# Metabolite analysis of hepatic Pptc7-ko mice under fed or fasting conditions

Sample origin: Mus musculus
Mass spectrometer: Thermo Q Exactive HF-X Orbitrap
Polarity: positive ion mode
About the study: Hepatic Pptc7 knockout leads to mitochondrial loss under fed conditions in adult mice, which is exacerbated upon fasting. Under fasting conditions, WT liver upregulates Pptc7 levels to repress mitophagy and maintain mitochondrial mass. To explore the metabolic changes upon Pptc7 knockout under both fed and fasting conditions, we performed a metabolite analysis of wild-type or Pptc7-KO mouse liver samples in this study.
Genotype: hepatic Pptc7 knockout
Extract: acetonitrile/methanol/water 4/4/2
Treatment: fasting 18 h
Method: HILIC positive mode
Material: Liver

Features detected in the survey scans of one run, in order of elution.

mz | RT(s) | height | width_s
239.0310 | 681 | 5.3e5 | 4
266.1050 | 681 | 4.9e5 | 4
172.0711 | 681 | 4.3e5 | 8
628.0651 | 681 | 4.2e5 | 3
340.1592 | 681 | 3.9e5 | 4
74.0970 | 682 | 3.2e6 | 7
152.0704 | 682 | 2.5e6 | 4
134.1174 | 682 | 1.5e6 | 23
306.0756 | 683 | 7.5e5 | 4
126.0219 | 684 | 2.2e6 | 12
85.0287 | 684 | 1.8e6 | 7
655.1692 | 684 | 8.1e5 | 4
272.0173 | 684 | 6.2e5 | 19
397.1019 | 684 | 4.6e5 | 4
309.1290 | 684 | 3.7e5 | 8
305.3023 | 684 | 3.7e5 | 10
290.4798 | 685 | 3.2e6 | 6
312.1407 | 685 | 2.5e6 | 4
289.8352 | 685 | 2.4e6 | 6
315.0576 | 685 | 1.6e6 | 4
213.0755 | 685 | 1.4e6 | 7
258.1095 | 685 | 1.3e6 | 5
253.0679 | 685 | 1.3e6 | 4
111.0442 | 685 | 1.3e6 | 8
664.1706 | 685 | 8.1e5 | 4
680.4784 | 685 | 5.2e5 | 9
318.2994 | 685 | 4.5e5 | 13
292.6970 | 685 | 4.3e5 | 4
287.6545 | 685 | 4.3e5 | 5
337.0403 | 685 | 4.3e5 | 3
446.1136 | 685 | 4.2e5 | 6
340.0799 | 685 | 4.0e5 | 2
368.1362 | 686 | 2.6e6 | 7
231.0861 | 686 | 1.8e6 | 7
289.8455 | 686 | 7.7e5 | 7
145.0493 | 686 | 4.6e5 | 4
302.2319 | 686 | 4.1e6 | 7
291.3745 | 686 | 1.9e6 | 7
288.9522 | 686 | 1.9e6 | 6
205.0526 | 686 | 7.1e5 | 6
263.0871 | 686 | 4.6e5 | 7
428.1753 | 686 | 4.6e5 | 4
139.0177 | 686 | 4.2e5 | 18
101.0600 | 686 | 3.7e5 | 8
529.9848 | 687 | 7.5e5 | 6
274.2004 | 687 | 6.7e5 | 5
140.0016 | 687 | 5.2e5 | 16
222.0546 | 688 | 1.6e6 | 18
225.2070 | 688 | 1.0e6 | 15
304.1381 | 688 | 9.2e5 | 4
118.1227 | 688 | 9.0e5 | 46
206.0772 | 688 | 5.1e5 | 14
165.0507 | 689 | 1.6e6 | 24
249.0712 | 689 | 1.2e6 | 6
274.2735 | 689 | 9.2e5 | 34
112.0507 | 690 | 4.0e6 | 4
346.0404 | 690 | 2.2e6 | 4
469.0493 | 690 | 1.0e6 | 4
893.1265 | 690 | 4.2e5 | 3
157.0739 | 690 | 3.4e5 | 5
101.0713 | 690 | 8.4e5 | 11
120.0476 | 690 | 4.9e5 | 8
106.0865 | 691 | 2.2e6 | 9
132.0655 | 691 | 1.7e6 | 5
721.5054 | 691 | 9.2e5 | 9
348.1646 | 691 | 8.8e5 | 4
302.1592 | 691 | 5.4e5 | 4
654.2245 | 691 | 3.7e5 | 2
473.2637 | 691 | 3.4e5 | 6
88.0761 | 691 | 3.4e6 | 6
126.0219 | 691 | 1.8e6 | 13
144.9820 | 691 | 1.5e6 | 8
146.9801 | 691 | 7.4e5 | 7
160.1330 | 691 | 6.6e5 | 10
114.0551 | 691 | 6.3e5 | 4
116.1071 | 691 | 5.4e5 | 12
109.0286 | 691 | 4.9e5 | 4
86.0605 | 691 | 4.4e5 | 6
100.0873 | 692 | 4.4e6 | 8
74.0970 | 692 | 3.1e6 | 10
111.0555 | 692 | 1.5e6 | 8
124.0869 | 692 | 1.4e6 | 2
90.0918 | 692 | 6.3e5 | 19
120.0809 | 692 | 4.3e5 | 8
108.0559 | 692 | 3.7e5 | 10
105.0426 | 692 | 3.1e6 | 29
104.9926 | 692 | 9.1e5 | 16
113.1075 | 692 | 4.2e5 | 11
292.1136 | 693 | 6.2e5 | 4
288.2163 | 693 | 5.4e5 | 6
69.0453 | 693 | 5.4e5 | 29
219.0049 | 694 | 1.1e6 | 4
237.0157 | 694 | 5.6e5 | 4
640.0438 | 694 | 4.2e5 | 5
172.0714 | 694 | 1.8e6 | 3
277.2705 | 694 | 5.7e5 | 5
275.0237 | 694 | 5.6e5 | 6
136.0480 | 694 | 4.9e5 | 5
273.0364 | 694 | 4.1e5 | 4
313.0283 | 694 | 4.0e5 | 3
134.1174 | 695 | 1.4e6 | 14
276.4424 | 695 | 1.2e6 | 3
292.1382 | 695 | 1.2e6 | 3
217.0704 | 695 | 9.1e5 | 4
275.8503 | 695 | 7.6e5 | 3
245.1492 | 695 | 6.6e5 | 4
220.1177 | 695 | 6.1e5 | 4
354.1201 | 695 | 5.8e5 | 4
350.6067 | 695 | 4.8e5 | 2
275.8410 | 695 | 4.3e5 | 3
130.0862 | 695 | 4.1e5 | 7
428.1575 | 695 | 4.0e5 | 4
408.0285 | 695 | 3.5e5 | 5
204.0864 | 695 | 3.4e5 | 5
234.0247 | 695 | 1.9e6 | 4
346.0403 | 695 | 1.1e6 | 5
252.1437 | 695 | 8.6e5 | 5
216.0141 | 695 | 6.4e5 | 5
394.2062 | 695 | 6.0e5 | 5
597.0819 | 695 | 5.7e5 | 4
213.0398 | 695 | 4.7e5 | 3
388.1721 | 695 | 4.6e5 | 3
535.0941 | 695 | 4.3e5 | 2
423.0780 | 695 | 4.1e5 | 3
575.1003 | 696 | 3.0e6 | 3
112.0507 | 696 | 2.8e6 | 4
687.1163 | 696 | 1.4e6 | 3
424.1012 | 696 | 1.3e6 | 4
101.0600 | 696 | 8.4e5 | 4
100.0760 | 696 | 7.7e5 | 6
153.0405 | 696 | 5.9e5 | 4
247.1286 | 696 | 4.4e5 | 3
290.0197 | 696 | 4.3e5 | 3
938.1565 | 696 | 3.8e5 | 2
402.0204 | 696 | 3.8e5 | 4
442.0418 | 696 | 1.3e6 | 3
247.0935 | 696 | 1.3e6 | 5
749.1043 | 696 | 1.0e6 | 3
340.1597 | 697 | 1.2e6 | 6
640.1964 | 697 | 6.6e5 | 3
915.1924 | 697 | 5.5e5 | 3
299.1209 | 698 | 1.1e6 | 4
247.1652 | 698 | 6.6e5 | 8
259.1283 | 698 | 6.3e5 | 2
506.0056 | 698 | 4.5e5 | 3
214.1070 | 698 | 1.7e6 | 5
338.0298 | 698 | 8.3e5 | 3
140.0106 | 698 | 3.9e5 | 8
234.0524 | 699 | 3.9e5 | 4
305.1447 | 699 | 1.1e6 | 4
86.0969 | 699 | 5.5e5 | 17
218.9840 | 699 | 5.3e5 | 13
621.1671 | 699 | 4.0e5 | 5
124.9995 | 700 | 1.5e6 | 5
257.8451 | 700 | 5.4e5 | 4
98.9843 | 700 | 3.9e5 | 5
184.0731 | 701 | 3.2e6 | 5
515.2123 | 701 | 2.4e6 | 3
258.3787 | 701 | 1.4e6 | 4
537.1943 | 701 | 7.1e5 | 3
257.0989 | 701 | 6.3e5 | 5
257.8365 | 701 | 6.2e5 | 4
166.0262 | 701 | 4.6e5 | 5
354.1388 | 701 | 3.1e6 | 14
380.1544 | 701 | 1.7e6 | 8
369.2126 | 701 | 1.6e6 | 17
105.1106 | 701 | 1.4e6 | 9
296.0658 | 701 | 1.0e6 | 4
400.0505 | 701 | 7.4e5 | 4
183.9743 | 701 | 6.7e5 | 12
221.0179 | 701 | 6.6e5 | 4
318.0760 | 701 | 5.5e5 | 4
263.1235 | 701 | 5.1e5 | 5
240.0991 | 701 | 4.0e5 | 5
414.0641 | 702 | 9.8e5 | 4
374.1439 | 702 | 6.5e5 | 4
318.2270 | 702 | 7.8e5 | 5
129.0658 | 702 | 4.1e5 | 21
134.0811 | 702 | 3.9e5 | 6
142.9479 | 703 | 1.3e6 | 12
160.0966 | 703 | 4.5e5 | 23
344.1463 | 704 | 2.2e6 | 5
205.0817 | 704 | 6.5e5 | 4
262.9061 | 704 | 3.9e5 | 9
142.0861 | 704 | 2.0e6 | 5
191.0660 | 704 | 1.7e6 | 4
288.2528 | 704 | 6.9e5 | 16
230.1577 | 704 | 6.6e5 | 8
159.1126 | 704 | 5.7e5 | 6
261.0367 | 704 | 3.5e5 | 6
74.0970 | 705 | 3.1e6 | 15
144.9820 | 705 | 1.4e6 | 9
104.9925 | 705 | 1.0e6 | 3
146.9801 | 705 | 6.7e5 | 7
708.5106 | 705 | 1.2e6 | 7
111.0555 | 705 | 1.1e6 | 8
130.0498 | 705 | 1.0e6 | 6
90.0554 | 705 | 7.5e5 | 8
157.0606 | 705 | 5.3e5 | 11
115.1231 | 705 | 3.8e5 | 12
